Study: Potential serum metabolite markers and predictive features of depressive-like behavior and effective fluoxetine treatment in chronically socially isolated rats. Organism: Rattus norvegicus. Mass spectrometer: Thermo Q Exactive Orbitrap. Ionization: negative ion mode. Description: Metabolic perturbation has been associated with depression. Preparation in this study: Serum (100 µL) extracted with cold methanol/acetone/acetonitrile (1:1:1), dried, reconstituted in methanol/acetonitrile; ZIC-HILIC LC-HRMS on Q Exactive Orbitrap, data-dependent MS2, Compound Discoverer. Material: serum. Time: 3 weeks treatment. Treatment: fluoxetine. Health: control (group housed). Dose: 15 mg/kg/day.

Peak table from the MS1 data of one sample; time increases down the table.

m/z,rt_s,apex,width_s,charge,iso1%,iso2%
126.0208,216,6.9e4,16,-,-,-
161.0229,216,6.2e4,16,-,-,-
155.8752,216,5.7e4,39,-,-,-
221.0121,216,5.6e4,19,-,-,-
157.0145,216,5.5e4,23,-,-,-
117.9300,216,3.8e4,26,-,-,-
456.9515,219,3.8e5,19,-,-,-
134.8960,219,3.4e5,26,-,-,-
296.9377,219,2.7e5,13,-,-,-
407.0288,219,2.3e5,13,-,-,-
287.0579,219,1.9e5,13,-,-,-
481.9831,219,7.6e4,13,-,-,-
243.9678,219,7.4e4,26,-,-,-
73.9707,219,5.8e4,141,-,-,-
135.8959,219,4.0e4,23,-,-,-
182.0315,222,7.7e4,23,-,-,-
89.0469,222,7.2e4,29,-,-,-
185.0230,226,3.9e5,16,-,-,-
116.0366,226,1.4e5,19,-,-,-
187.0200,226,1.1e5,16,-,-,-
289.0024,226,5.4e4,20,-,-,-
149.0465,229,1.7e5,16,1,6,-
239.0776,229,1.6e5,16,-,-,-
301.9587,229,1.4e5,16,-,-,-
71.0139,229,1.2e5,29,-,-,-
74.0249,229,1.1e5,13,-,-,-
197.8087,229,8.1e4,16,-,-,-
190.0188,229,7.9e4,13,-,-,-
195.8115,229,7.5e4,16,-,-,-
98.0257,229,5.9e4,13,-,-,-
246.0079,229,5.2e4,16,-,-,-
144.0677,229,5.2e4,16,-,-,-
266.0880,229,4.7e4,13,-,-,-
199.8057,229,4.7e4,13,-,-,-
181.0185,229,4.5e4,23,-,-,-
120.9978,229,3.3e4,13,-,-,-
84.0459,229,2.9e4,13,-,-,-
297.1190,229,2.6e4,13,-,-,-
885.5500,229,2.4e4,49,-,-,-
170.0467,229,2.2e4,10,-,-,-
382.2559,232,4.2e5,10,-,-,-
230.0131,232,2.9e5,23,1,8,5
129.0570,232,2.8e5,23,-,-,-
92.0351,232,2.3e5,72,-,-,-
244.0635,232,2.2e5,16,1,9,-
212.0418,232,1.6e5,16,-,-,-
274.0739,232,8.5e4,13,-,-,-
115.0221,232,6.5e4,69,-,-,-
257.0780,232,6.3e4,13,-,-,-
243.0670,232,4.4e4,13,-,-,-
304.0846,232,4.0e4,13,-,-,-
233.0128,232,3.5e4,20,-,-,-
196.0550,232,2.1e4,16,-,-,-
370.1349,232,1.4e4,13,-,-,-
275.1139,232,1.4e4,16,-,-,-
187.0734,232,1.0e4,23,-,-,-
186.0463,235,3.3e5,29,-,-,-
277.0735,235,2.8e5,20,1,9,-
124.9852,235,1.9e5,13,-,-,-
203.9977,235,1.7e5,23,1,7,-
307.0842,235,1.3e5,20,-,-,-
372.1775,235,7.5e4,20,-,-,-
276.0771,235,6.5e4,23,-,-,-
204.0882,235,6.4e4,13,-,-,-
248.9219,235,6.1e4,20,-,-,-
214.8807,235,6.1e4,23,-,-,-
85.0299,235,5.3e4,16,-,-,-
320.0734,235,4.5e4,13,-,-,-
306.0877,235,3.2e4,16,-,-,-
201.0582,235,3.0e4,39,-,-,-
122.8955,235,2.6e4,20,-,-,-
297.0614,235,2.5e4,43,-,-,-
360.0572,235,2.4e4,23,-,-,-
173.0271,235,2.4e4,29,-,-,-
223.0092,235,2.3e4,19,-,-,-
167.0238,235,2.3e4,13,-,-,-
292.0861,235,2.1e4,26,-,-,-
114.0209,235,2.0e4,230,-,-,-
260.0232,235,2.0e4,16,-,-,-
132.0314,235,1.8e4,10,-,-,-
233.0477,235,1.6e4,16,-,-,-
89.0381,235,1.2e4,46,-,-,-
130.0885,235,1.1e4,46,-,-,-
265.0676,239,4.6e5,13,-,-,-
194.0498,239,3.7e5,26,-,-,-
246.0667,239,2.7e5,26,-,-,-
216.0565,239,2.5e5,59,1,5,36
347.0841,239,2.4e5,16,1,11,-
202.0728,239,1.1e5,16,-,-,-
245.0475,239,1.1e5,23,-,-,-
233.0841,239,9.9e4,13,-,-,-
248.0774,239,6.7e4,16,-,-,-
321.1011,239,5.9e4,13,-,-,-
162.9409,239,5.4e4,20,-,-,-
305.0683,239,4.0e4,13,-,-,-
160.0414,239,3.3e4,20,-,-,-
275.0576,239,3.3e4,20,-,-,-
231.0684,239,3.3e4,33,-,-,-
408.1512,239,2.9e4,26,-,-,-
261.0785,239,2.9e4,26,-,-,-
358.0780,239,2.9e4,13,-,-,-
210.0262,239,2.8e4,13,-,-,-
253.0195,239,2.6e4,23,-,-,-
244.0512,239,2.2e4,19,-,-,-
279.0266,239,2.2e4,20,-,-,-
291.0889,239,2.2e4,16,-,-,-
349.1363,239,2.0e4,13,-,-,-
637.3962,239,1.7e4,19,-,-,-
251.0038,239,1.5e4,23,-,-,-
148.9712,239,1.3e4,13,-,-,-
221.0783,239,1.2e4,13,-,-,-
259.0629,239,1.1e4,36,-,-,-
99.0462,239,1.1e4,43,-,-,-
185.1190,239,1.0e4,43,-,-,-
114.9365,239,8.2e3,36,-,-,-
89.0221,242,2.6e5,33,-,-,-
241.8992,242,2.1e5,16,-,-,-
239.9975,242,1.6e5,20,-,-,-
243.8993,242,1.1e5,16,-,-,-
62.9852,242,1.1e5,16,-,-,-
286.1407,242,8.8e4,19,-,-,-
161.9146,242,5.8e4,23,-,-,-
312.0571,242,5.0e4,13,-,-,-
295.0821,242,4.0e4,16,-,-,-
137.0368,242,3.9e4,16,-,-,-
157.0151,242,3.6e4,20,-,-,-
245.8948,242,3.4e4,16,-,-,-
260.0022,242,3.1e4,19,-,-,-
195.9065,242,2.9e4,16,-,-,-
240.9025,242,2.9e4,16,-,-,-
231.9437,242,2.2e4,16,-,-,-
196.0458,242,2.2e4,23,-,-,-
160.9364,242,1.4e4,29,-,-,-
333.0635,242,1.4e4,23,-,-,-
291.0179,242,1.3e4,13,-,-,-
304.0728,242,8.9e3,23,-,-,-
115.9220,245,1.3e5,69,-,-,-
242.0343,245,4.7e4,13,-,-,-
181.9961,245,3.8e4,13,1,19,-
277.0559,245,3.4e4,16,-,-,-
250.0758,245,3.4e4,16,-,-,-
308.1173,245,1.7e4,26,-,-,-
333.0284,245,1.7e4,19,-,-,-
239.0523,245,1.6e4,13,-,-,-
154.0156,245,1.3e4,26,-,-,-
445.1902,245,9.9e3,16,-,-,-
341.0812,245,8.0e3,16,-,-,-
346.0779,248,3.1e5,13,-,-,-
220.0467,248,1.9e5,16,1,7,-
241.9768,248,1.0e5,16,-,-,-
583.2668,248,7.5e4,29,1,30,-
225.0443,248,5.9e4,13,-,-,-
93.0101,248,3.9e4,26,-,-,-
306.1014,248,2.4e4,33,-,-,-
255.0179,248,1.8e4,13,-,-,-
116.9222,248,1.7e4,72,-,-,-
343.9694,248,1.5e4,16,-,-,-
176.0031,248,1.3e4,26,-,-,-
107.0512,248,1.2e4,23,-,-,-
222.8303,248,1.1e4,19,-,-,-
235.0826,248,9.3e3,23,-,-,-
174.0028,248,8.9e3,33,-,-,-
162.0206,248,8.7e3,19,-,-,-
319.0590,252,3.6e4,13,-,-,-
172.0624,252,3.1e4,20,-,-,-
368.0600,252,2.6e4,16,-,-,-
381.0997,252,2.2e4,13,-,-,-
318.0632,252,1.4e4,30,-,-,-
375.0872,252,1.0e4,19,-,-,-
269.0878,252,9.6e3,13,-,-,-
131.0386,252,8.1e3,13,-,-,-
185.0229,255,2.3e5,20,-,-,-
179.0358,255,9.4e4,23,1,11,-
135.0464,255,9.2e4,23,-,-,-
239.0775,255,5.8e4,23,-,-,-
609.3643,255,3.7e4,20,1,34,-
138.0318,255,3.2e4,16,-,-,-
249.0364,255,2.1e4,20,-,-,-
114.0257,255,1.6e4,43,-,-,-
102.9579,255,1.1e4,17,-,-,-
215.0680,255,9.8e3,23,-,-,-
142.0520,258,2.8e5,17,1,7,-
129.0570,258,2.8e5,43,-,-,-
173.9873,258,5.1e4,17,-,-,-
303.0719,258,4.8e4,23,-,-,-
151.0080,258,3.7e4,17,-,-,-
186.0417,258,3.5e4,23,-,-,-
119.9483,258,3.2e4,23,-,-,-
100.0413,258,2.7e4,20,-,-,-
198.0414,258,1.9e4,13,-,-,-
92.9286,258,1.6e4,17,-,-,-
121.9453,258,1.2e4,20,-,-,-
94.9258,258,1.0e4,17,-,-,-
857.5188,258,9.2e3,36,-,-,-
86.0001,262,2.9e5,56,-,-,-
512.2682,262,2.8e5,17,1,32,-
126.9371,262,2.2e5,36,-,-,-
197.8086,262,1.9e5,66,-,-,-
195.8114,262,1.5e5,66,-,-,-
145.0782,262,1.2e5,17,-,-,-
133.0518,262,1.0e5,17,-,-,-
199.8056,262,9.6e4,63,-,-,-
71.0139,262,8.8e4,40,-,-,-
180.8796,262,5.0e4,13,-,-,-
93.0101,262,4.6e4,17,-,-,-
218.9971,262,4.5e4,17,-,-,-
251.0860,262,4.2e4,17,-,-,-
405.2129,262,3.2e4,23,-,-,-
273.0423,262,2.5e4,36,-,-,-
180.0167,262,2.5e4,17,-,-,-
201.0233,262,2.1e4,20,-,-,-
556.2478,262,2.0e4,13,-,-,-
110.0009,262,1.9e4,129,-,-,-
119.0318,262,1.7e4,20,-,-,-
716.2791,262,1.6e4,17,-,-,-
187.0982,262,1.6e4,43,-,-,-
204.0131,262,1.5e4,17,-,-,-
161.0272,262,1.5e4,46,-,-,-
391.2254,262,1.4e4,17,-,-,-
398.1012,262,1.4e4,23,-,-,-
304.0855,262,1.3e4,20,-,-,-
146.9842,262,1.3e4,23,-,-,-
297.1528,262,1.1e4,49,-,-,-
191.9945,262,1.1e4,17,-,-,-
253.0930,262,1.0e4,17,-,-,-
186.9152,262,1.0e4,39,-,-,-
231.0876,262,8.5e3,20,-,-,-
116.0730,262,7.8e3,20,-,-,-
140.0113,265,4.3e5,13,-,-,-
89.0226,265,2.6e5,46,-,-,-
183.0166,265,1.4e5,13,-,-,-
215.0427,265,1.2e5,13,-,-,-
172.0373,265,9.2e4,13,-,-,-
97.0052,265,8.5e4,13,-,-,-
155.0030,265,7.0e4,17,-,-,-
231.0987,265,6.6e4,17,-,-,-
377.1452,265,6.1e4,17,-,-,-
278.0377,265,5.5e4,13,-,-,-
251.0189,265,5.1e4,13,-,-,-
112.0166,265,4.8e4,13,-,-,-
139.0273,265,3.9e4,13,-,-,-
733.2807,265,3.1e4,17,-,-,-
245.1140,265,2.5e4,13,-,-,-
263.0580,265,1.4e4,13,-,-,-
124.9727,265,1.4e4,43,-,-,-
109.0420,265,1.1e4,39,-,-,-
115.0050,265,9.6e3,30,-,-,-
343.1398,265,9.5e3,17,-,-,-
335.1345,268,1.7e5,20,1,16,-
227.9975,268,1.5e5,20,-,-,-
176.0572,268,1.3e5,17,-,-,-
390.0677,268,1.1e5,17,-,-,-
428.0513,268,5.7e4,13,-,-,-
151.0410,268,4.1e4,26,-,-,-
246.0076,268,3.6e4,20,-,-,-
297.1189,268,3.3e4,17,-,-,-
363.0489,268,3.1e4,20,-,-,-
270.1093,268,2.6e4,17,-,-,-
725.2780,268,2.3e4,20,-,-,-
351.0553,268,9.2e3,33,-,-,-
540.0812,271,3.9e5,17,1,27,-
117.0207,271,3.1e5,26,-,-,-
225.9854,271,1.1e5,23,-,-,-
711.2999,271,1.0e5,17,1,41,-
548.1439,271,9.2e4,17,1,40,-
89.0028,271,6.2e4,82,-,-,-
303.0179,271,4.1e4,23,-,-,-
581.3326,271,2.7e4,23,-,-,-
590.1547,271,2.5e4,23,-,-,-
201.0353,271,1.6e4,13,-,-,-
159.1036,271,1.5e4,13,-,-,-
446.9935,275,3.2e5,33,1,19,-
188.9504,275,6.7e4,56,-,-,-
80.9653,275,6.3e4,16,-,-,-
209.0673,275,5.1e4,53,-,-,-
483.1190,275,5.0e4,13,-,-,-
470.0691,275,3.8e4,26,1,24,-
229.0486,275,3.6e4,13,-,-,-
399.0500,275,3.3e4,20,-,-,-
173.0575,275,3.3e4,33,-,-,-
233.0477,275,3.2e4,40,-,-,-
179.8834,275,2.3e4,30,-,-,-
678.0334,275,2.1e4,20,-,-,-
96.9609,275,2.1e4,53,-,-,-
794.3426,275,1.9e4,13,-,-,-
389.0658,275,1.8e4,13,-,-,-
324.0156,275,1.4e4,23,-,-,-
132.0466,278,3.2e5,23,-,-,-
203.0375,278,2.6e5,40,-,-,-
496.2735,278,2.1e5,33,1,30,-
160.8429,278,2.0e5,23,-,-,-
162.8401,278,1.8e5,23,-,-,-
79.9567,278,1.7e5,26,-,-,-
638.0215,278,1.3e5,16,1,31,-
136.8927,278,1.1e5,30,-,-,-
709.2836,278,9.5e4,23,1,37,-
178.8812,278,9.4e4,23,-,-,-
388.0344,278,8.1e4,23,-,-,-
135.8959,278,5.7e4,23,-,-,-
202.0413,278,5.6e4,43,-,-,-
79.9549,278,5.5e4,13,-,-,-
205.0721,278,5.5e4,13,-,-,-
164.8369,278,5.4e4,23,-,-,-
180.8798,278,4.6e4,20,-,-,-
240.9794,278,4.5e4,20,-,-,-
279.9895,278,4.4e4,30,-,-,-
462.9676,278,4.0e4,30,-,-,-
718.5203,278,3.6e4,23,-,-,-
276.0179,278,3.4e4,20,-,-,-
491.0793,278,3.2e4,20,-,-,-
169.8350,278,3.0e4,20,-,-,-
157.8729,278,2.9e4,40,-,-,-
885.0853,278,2.9e4,20,-,-,-
310.1156,278,2.8e4,13,-,-,-
163.9093,278,2.8e4,30,-,-,-
125.8744,278,2.8e4,26,-,-,-
255.8220,278,2.7e4,26,-,-,-
736.1352,278,2.7e4,13,-,-,-
167.8376,278,2.6e4,23,-,-,-
257.8194,278,2.6e4,23,-,-,-
170.8341,278,1.6e4,16,-,-,-
132.9014,278,1.6e4,30,-,-,-
137.9062,278,1.5e4,30,-,-,-
143.8662,278,1.5e4,40,-,-,-
150.9925,278,1.4e4,62,-,-,-
232.0508,278,1.2e4,36,-,-,-
196.0081,278,1.2e4,16,-,-,-
141.9248,278,1.0e4,72,-,-,-
77.0387,278,9.5e3,20,-,-,-
442.0382,281,4.2e5,20,1,19,8
134.8959,281,4.2e5,23,-,-,-
211.9925,281,4.2e5,20,-,-,-
655.0483,281,4.1e5,16,1,28,18
229.9765,281,2.3e5,20,1,10,5
79.9572,281,1.9e5,23,-,-,-
212.0114,281,1.9e5,20,-,-,-
345.0548,281,6.2e4,20,-,-,-
212.0195,281,5.5e4,20,-,-,-
74.6775,281,4.7e4,13,-,-,-
541.1604,281,3.6e4,20,-,-,-
327.0445,281,3.6e4,20,-,-,-
152.0363,281,3.2e4,20,-,-,-
504.9684,281,2.7e4,13,-,-,-
189.8587,281,2.6e4,23,-,-,-
210.9944,281,2.6e4,20,-,-,-
409.0231,281,2.5e4,26,-,-,-
660.0041,281,2.4e4,23,-,-,-
115.0162,281,2.3e4,13,-,-,-
137.8930,281,1.6e4,30,-,-,-
150.0206,281,1.5e4,13,-,-,-
189.9503,281,9.8e3,33,-,-,-
677.0304,285,5.9e4,23,-,-,-
80.9656,285,5.8e4,10,-,-,-
445.0020,285,3.9e4,20,-,-,-
79.9551,285,3.6e4,23,-,-,-
108.0467,285,3.5e4,23,-,-,-
448.9885,285,3.5e4,30,-,-,-
211.9692,285,2.9e4,23,-,-,-
398.9355,285,2.3e4,26,-,-,-
512.0844,285,1.9e4,16,-,-,-
360.0392,285,1.9e4,20,-,-,-
510.0711,285,1.7e4,23,-,-,-
618.2231,285,1.5e4,30,-,-,-
218.0360,285,1.2e4,33,-,-,-
131.0386,285,1.1e4,26,-,-,-
387.0504,288,1.3e5,16,-,-,-
93.0466,288,6.2e4,13,-,-,-
350.0453,288,5.5e4,13,-,-,-
219.0323,288,4.8e4,30,-,-,-
431.0766,288,3.0e4,20,-,-,-
194.9610,288,2.2e4,46,-,-,-
204.0407,288,1.8e4,43,-,-,-
227.0678,288,1.8e4,13,-,-,-
328.1514,288,1.5e4,20,-,-,-
498.1010,288,1.3e4,23,-,-,-
134.0482,291,8.0e4,16,-,-,-
299.0770,291,6.0e4,20,-,-,-
269.9608,291,4.2e4,40,-,-,-
554.3159,291,1.7e4,20,-,-,-
244.0284,291,1.6e4,20,-,-,-
681.9858,291,1.6e4,13,-,-,-
296.9797,295,1.3e5,16,-,-,-
130.0521,295,1.1e5,23,-,-,-
218.0674,295,8.5e4,23,-,-,-
294.1017,295,5.3e4,23,-,-,-
246.9917,295,5.3e4,16,-,-,-
445.1899,295,2.8e4,30,-,-,-
271.9576,295,2.0e4,20,-,-,-
293.1240,295,1.8e4,46,-,-,-
206.0135,295,1.5e4,13,-,-,-
99.0461,295,1.1e4,43,-,-,-
134.0484,298,3.1e5,10,-,-,-
129.0570,298,2.0e5,16,-,-,-
66.0097,298,8.0e4,16,-,-,-
199.0386,298,4.4e4,20,-,-,-
277.0828,298,2.0e4,16,-,-,-
156.9644,298,1.6e4,13,-,-,-
410.0159,298,1.6e4,13,-,-,-
536.0808,298,1.5e4,13,-,-,-
201.0354,298,1.3e4,16,-,-,-
